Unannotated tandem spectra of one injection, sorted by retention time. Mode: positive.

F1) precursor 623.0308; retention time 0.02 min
623.032, 90
559.019, 5
558.017, 31
541.006, 12
540.006, 100
477.990, 36
475.994, 21
457.984, 7
455.986, 21
415.971, 12
413.976, 12
393.970, 21
353.958, 5
351.960, 9
333.948, 5
331.953, 11
291.941, 5
289.943, 7

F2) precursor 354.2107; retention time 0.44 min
260.160, 24
224.083, 8
211.149, 9
209.094, 9
190.107, 9
183.150, 100
179.083, 9
178.076, 25
166.088, 16
147.076, 26
144.102, 34
136.077, 11
132.102, 60
132.048, 8
130.049, 36
120.079, 31
114.089, 10
110.072, 11

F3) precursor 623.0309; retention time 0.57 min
623.030, 94
558.020, 33
541.003, 14
540.006, 100
477.987, 37
475.992, 21
457.985, 8
455.987, 19
415.973, 12
413.975, 16
393.968, 25
373.966, 5
353.956, 10
351.959, 10
331.954, 12
291.935, 5
289.947, 6
287.950, 7

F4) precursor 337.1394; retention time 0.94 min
224.082, 6
215.169, 6
195.087, 13
194.081, 100
182.005, 7
174.053, 6
173.077, 7
171.098, 7
157.051, 7
149.084, 19
148.074, 40
146.043, 7
136.077, 6
135.066, 22
135.042, 8
130.087, 12
120.053, 8
119.049, 6

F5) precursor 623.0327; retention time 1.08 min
623.032, 85
558.019, 31
541.007, 14
540.006, 100
478.981, 6
477.988, 38
475.993, 22
457.986, 7
455.986, 20
415.972, 16
413.975, 14
395.966, 5
393.972, 25
351.960, 10
331.953, 15
291.936, 6
289.944, 6
287.947, 5

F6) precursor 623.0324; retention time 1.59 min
623.031, 94
558.018, 33
541.006, 11
540.006, 100
477.988, 38
475.994, 23
457.983, 5
455.988, 19
415.972, 14
413.977, 16
393.970, 20
373.961, 6
353.955, 6
351.959, 11
349.961, 5
331.956, 13
291.936, 5
289.942, 7

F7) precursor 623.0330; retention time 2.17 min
623.032, 91
558.017, 33
541.013, 12
540.006, 100
477.989, 35
475.993, 26
457.978, 7
455.990, 23
415.970, 17
413.976, 16
393.969, 22
353.955, 6
351.960, 11
331.952, 13
329.957, 5
290.930, 6
289.944, 7
287.947, 5

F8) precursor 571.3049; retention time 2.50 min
439.186, 5
248.122, 9
243.132, 31
240.096, 7
231.124, 17
230.112, 100
229.163, 8
229.110, 8
217.084, 7
216.141, 7
215.139, 42
213.086, 14
201.124, 8
197.123, 7
183.147, 5
169.130, 8
136.072, 6
133.060, 9

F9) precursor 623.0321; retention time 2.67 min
623.031, 93
559.022, 5
558.017, 33
541.008, 13
540.006, 100
478.979, 6
477.990, 38
475.992, 24
457.981, 8
455.982, 17
415.974, 12
413.974, 15
393.970, 22
353.952, 6
351.956, 8
331.953, 12
329.956, 5
289.941, 7

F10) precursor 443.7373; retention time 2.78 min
318.148, 17
312.148, 12
261.133, 12
245.164, 11
244.166, 100
227.103, 50
226.155, 28
215.140, 23
213.083, 11
199.107, 42
197.129, 33
187.106, 10
185.093, 11
169.135, 30
147.112, 19
130.089, 15
129.099, 18
116.073, 11

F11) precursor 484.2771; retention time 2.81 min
341.217, 16
257.129, 10
256.126, 39
251.153, 11
237.136, 15
211.146, 15
210.083, 9
183.149, 100
183.118, 29
181.094, 9
173.096, 10
169.128, 19
159.075, 9
155.082, 13
130.077, 9
129.102, 11
120.079, 11
116.067, 13

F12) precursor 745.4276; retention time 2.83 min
745.427, 100
534.314, 31
533.303, 59
505.311, 44
505.235, 10
436.257, 15
421.223, 16
420.215, 26
339.208, 13
324.172, 12
323.170, 48
305.167, 12
226.118, 46
213.124, 94
211.134, 12
209.098, 12
195.115, 13
101.072, 19

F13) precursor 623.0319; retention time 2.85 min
623.032, 94
558.016, 37
541.007, 12
540.007, 100
478.989, 8
477.989, 46
475.995, 26
457.979, 7
455.988, 16
415.970, 16
413.974, 18
393.969, 25
351.961, 11
331.949, 14
289.943, 8
268.167, 8
245.112, 44
183.150, 9

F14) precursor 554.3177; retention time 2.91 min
246.130, 13
245.113, 100
231.096, 19
230.114, 35
226.125, 12
215.091, 12
213.125, 27
213.086, 13
212.148, 10
211.147, 38
211.107, 11
199.113, 12
197.127, 28
185.093, 11
183.147, 40
169.129, 24
129.101, 10
116.069, 13

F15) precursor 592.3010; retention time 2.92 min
365.187, 10
364.182, 31
347.176, 10
346.174, 12
314.165, 12
267.132, 27
249.104, 9
246.120, 13
245.130, 54
229.117, 17
227.100, 10
217.135, 100
213.120, 15
212.104, 11
201.126, 15
198.120, 9
181.099, 9
120.080, 24

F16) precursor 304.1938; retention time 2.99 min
297.196, 6
296.194, 37
294.176, 4
213.122, 9
199.141, 6
198.131, 14
197.128, 100
183.147, 3
170.135, 8
169.133, 59
116.071, 9

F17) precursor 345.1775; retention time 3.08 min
327.077, 26
326.174, 19
323.159, 8
249.121, 12
245.182, 16
230.158, 26
229.151, 9
213.162, 22
209.099, 10
197.130, 36
186.172, 11
185.165, 100
169.134, 42
163.075, 11
121.080, 8
120.081, 43
120.063, 10
102.058, 9

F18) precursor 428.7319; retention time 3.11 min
408.258, 9
323.168, 13
306.147, 8
264.137, 14
263.137, 37
226.118, 51
215.137, 27
214.121, 11
213.122, 100
209.091, 40
198.121, 16
183.147, 23
181.097, 37
169.133, 13
136.074, 12
120.082, 12
116.073, 10
115.085, 16

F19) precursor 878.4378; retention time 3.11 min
878.438, 100
781.386, 4
666.330, 3
645.339, 2
469.210, 2
453.247, 6
445.229, 3
427.261, 12
427.225, 3
425.273, 3
425.235, 2
340.165, 3
340.136, 3
326.194, 3
294.176, 3
214.117, 2
213.122, 10
197.127, 3

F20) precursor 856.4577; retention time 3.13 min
645.340, 8
644.340, 25
616.346, 13
532.263, 9
531.256, 25
436.251, 20
435.208, 19
434.203, 63
406.204, 15
323.169, 14
227.122, 12
226.119, 59
214.124, 13
213.123, 100
209.091, 8
198.120, 9
183.145, 12
115.085, 14

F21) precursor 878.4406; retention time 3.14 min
878.437, 100
781.394, 3
644.318, 3
599.326, 3
547.272, 3
434.198, 5
427.259, 12
425.250, 4
376.166, 3
303.135, 3
263.119, 3
244.137, 3
226.119, 5
215.144, 3
213.116, 3
199.145, 3
155.081, 3
129.099, 3

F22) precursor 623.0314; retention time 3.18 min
623.033, 100
559.022, 7
558.019, 35
541.008, 14
540.004, 100
477.990, 39
475.994, 29
457.987, 8
455.990, 22
415.970, 14
413.975, 19
393.970, 27
353.956, 7
351.959, 9
331.952, 16
289.943, 10
287.948, 6
125.988, 6

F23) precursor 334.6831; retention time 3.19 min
309.145, 12
263.135, 15
230.153, 10
229.154, 48
213.105, 12
212.104, 50
202.129, 9
201.124, 100
195.073, 9
184.109, 31
183.152, 9
183.108, 11
167.084, 18
156.102, 22
143.119, 8
141.106, 9
129.102, 10
120.078, 17

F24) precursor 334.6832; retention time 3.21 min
309.146, 16
290.105, 11
263.135, 19
244.151, 12
229.153, 38
229.113, 16
212.102, 35
202.128, 22
201.123, 100
195.072, 14
184.107, 21
167.082, 15
156.101, 38
149.062, 27
141.105, 25
129.103, 23
120.079, 33
110.072, 17

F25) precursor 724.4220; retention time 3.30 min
724.427, 5
555.320, 6
554.318, 14
381.253, 5
353.255, 5
345.182, 16
344.179, 100
344.092, 5
268.165, 24
247.126, 7
245.119, 4
229.118, 6
228.098, 4
227.102, 40
211.142, 11
199.110, 11
183.151, 13
171.109, 5

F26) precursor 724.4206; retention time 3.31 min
724.425, 5
555.305, 5
554.319, 16
381.248, 8
353.254, 6
345.180, 14
344.180, 100
268.164, 35
247.129, 4
245.109, 5
229.118, 13
228.099, 6
227.103, 42
211.144, 21
199.108, 20
183.148, 26
171.111, 7
169.094, 5

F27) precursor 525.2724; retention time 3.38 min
312.194, 12
264.144, 13
263.135, 100
235.150, 12
226.119, 13
215.137, 20
213.165, 11
213.124, 16
197.126, 42
187.112, 12
185.165, 16
169.141, 18
169.106, 11
166.081, 14
136.074, 51
129.103, 12
116.072, 13
114.065, 12

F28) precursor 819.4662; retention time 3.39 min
607.349, 10
508.267, 30
480.291, 8
443.192, 6
442.199, 7
421.232, 11
421.210, 12
410.211, 7
409.202, 37
381.214, 13
310.136, 8
261.120, 7
245.113, 8
233.128, 7
214.127, 18
213.122, 100
196.142, 6
169.137, 10

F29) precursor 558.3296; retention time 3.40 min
556.278, 15
361.181, 30
360.191, 68
327.085, 8
316.122, 12
264.141, 22
263.140, 100
230.152, 8
229.149, 12
227.174, 12
227.117, 11
213.125, 11
197.126, 12
185.162, 10
143.120, 12
132.100, 8
114.064, 11
110.069, 10

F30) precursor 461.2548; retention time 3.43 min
412.211, 7
394.212, 6
384.224, 7
313.153, 40
296.140, 9
295.138, 69
285.155, 9
269.131, 9
216.089, 6
212.103, 54
211.111, 7
188.109, 12
187.107, 100
184.107, 16
183.113, 27
167.082, 6
120.081, 6
114.066, 5

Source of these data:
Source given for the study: animalia
MS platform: maXis
Preparation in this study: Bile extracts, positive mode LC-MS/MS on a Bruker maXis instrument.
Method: positive mode LC-MS/MS, maXis
Material: bile
Study: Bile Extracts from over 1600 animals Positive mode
